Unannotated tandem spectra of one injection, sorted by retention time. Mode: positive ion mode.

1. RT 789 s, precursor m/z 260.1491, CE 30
big peaks (25-100%): 66.7415,75.3278,78.5924,86.8860,131.4884,214.4744

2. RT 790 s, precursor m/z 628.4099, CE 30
big peaks (25-100%): 75.7637,76.9043,77.5168,89.0595,90.3545,93.7410,98.8782

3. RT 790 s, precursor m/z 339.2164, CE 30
big peaks (25-100%): 51.4587,65.2426

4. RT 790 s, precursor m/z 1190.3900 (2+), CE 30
big peaks (25-100%): 184.0731
mid-size peaks (5-25%): 163.4722,173.5266,185.0747,200.6255,463.9180,504.3472,625.5193,749.5045,786.6036,808.5814,809.5870

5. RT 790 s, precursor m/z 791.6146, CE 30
big peaks (25-100%): 184.0731,185.0766,186.0775
mid-size peaks (5-25%): 170.9392,187.0808

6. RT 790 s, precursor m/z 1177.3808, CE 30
big peaks (25-100%): 146.9821,184.0727
mid-size peaks (5-25%): 342.2922,449.2279,504.3429

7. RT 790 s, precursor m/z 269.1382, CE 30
big peaks (25-100%): 61.0559,92.8721,109.3487,114.9709,123.2563

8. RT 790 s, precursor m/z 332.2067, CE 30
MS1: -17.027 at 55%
big peaks (25-100%): 55.2753,141.8126,169.4368,321.8392

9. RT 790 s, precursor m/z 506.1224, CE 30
big peaks (25-100%): 54.3123,54.3430,55.5164,58.4955,60.0382,122.2868

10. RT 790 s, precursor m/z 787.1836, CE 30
big peaks (25-100%): 184.0732
small peaks (0-5%): 86.0962,124.9995,185.0764

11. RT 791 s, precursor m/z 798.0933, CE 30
big peaks (25-100%): 184.0732
small peaks (0-5%): 86.0962,124.9996

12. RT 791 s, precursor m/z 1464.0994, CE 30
big peaks (25-100%): 184.0736
mid-size peaks (5-25%): 551.5226,1065.7820,1077.7932

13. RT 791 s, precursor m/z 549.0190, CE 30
big peaks (25-100%): 89.4807,168.7624,177.6459,192.2823,309.6066,359.1835

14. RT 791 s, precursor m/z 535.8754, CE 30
big peaks (25-100%): 68.1631,95.6861,96.0681,107.7137,236.5497

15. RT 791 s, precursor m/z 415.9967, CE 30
big peaks (25-100%): 59.8326,63.5669,76.3673,84.0256,119.0850,135.3731,140.5524

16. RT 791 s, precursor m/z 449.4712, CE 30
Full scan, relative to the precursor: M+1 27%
big peaks (25-100%): 81.0700,83.0856,95.0854,98.0073,109.1014,112.9741,126.8328,161.9017,375.1176

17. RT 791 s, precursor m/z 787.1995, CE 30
big peaks (25-100%): 184.0732
small peaks (0-5%): 86.0962,124.9994,185.0764

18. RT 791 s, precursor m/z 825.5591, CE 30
big peaks (25-100%): 184.0731
mid-size peaks (5-25%): 185.0766
small peaks (0-5%): 124.9997,162.9552,186.0776

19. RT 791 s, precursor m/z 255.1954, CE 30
big peaks (25-100%): 73.5959,74.3957,118.5789,130.3376,167.4265,175.0691,222.2936,252.7659

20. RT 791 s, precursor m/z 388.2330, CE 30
big peaks (25-100%): 69.9085,70.5311,118.6063,137.1812,181.5081,210.9215,318.4021

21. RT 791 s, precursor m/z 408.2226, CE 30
big peaks (25-100%): 51.8311,74.8730,105.1543,180.5876,216.1110,216.8538,238.5915,393.6198

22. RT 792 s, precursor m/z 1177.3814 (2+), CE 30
big peaks (25-100%): 184.0733
mid-size peaks (5-25%): 178.5437,233.0454,283.6705,749.4963,782.5577,808.5887,1774.3601

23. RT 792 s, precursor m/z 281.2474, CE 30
big peaks (25-100%): 76.6335,83.6424,87.1741,101.8385,103.0450,216.2679

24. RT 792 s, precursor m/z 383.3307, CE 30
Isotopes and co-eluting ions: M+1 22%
big peaks (25-100%): 99.5985,383.3324

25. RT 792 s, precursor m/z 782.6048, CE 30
big peaks (25-100%): 146.9816,184.0730,577.5168,599.4998,723.4985
mid-size peaks (5-25%): 86.0963,600.5065

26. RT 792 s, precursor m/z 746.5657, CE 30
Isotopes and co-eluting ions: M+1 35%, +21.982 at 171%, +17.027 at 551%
big peaks (25-100%): 124.9416,184.0735,407.3788,472.2364,577.5211

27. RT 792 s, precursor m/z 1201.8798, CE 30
big peaks (25-100%): 146.9821,265.7174,625.5209,749.5045,808.5819

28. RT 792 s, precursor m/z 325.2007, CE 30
big peaks (25-100%): 66.0613,102.9161,106.0687,126.9259,314.9794

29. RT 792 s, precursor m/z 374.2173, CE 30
big peaks (25-100%): 60.2944,97.7059

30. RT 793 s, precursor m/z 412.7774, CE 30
big peaks (25-100%): 65.1969,94.3251,94.7467,138.4736,232.0696,340.3214

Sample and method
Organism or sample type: Caenorhabditis elegans
Mass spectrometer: Thermo Orbitrap ID-X Tribrid
Time: day 1 adult
Material: whole worms (day 1 adults)
Genotype: wild type
Method: positive mode lipidomics, C18
Medium: NGM plates with OP50, 51 mM NaCl
Run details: sample source: C.Elegans tissue
Dataset: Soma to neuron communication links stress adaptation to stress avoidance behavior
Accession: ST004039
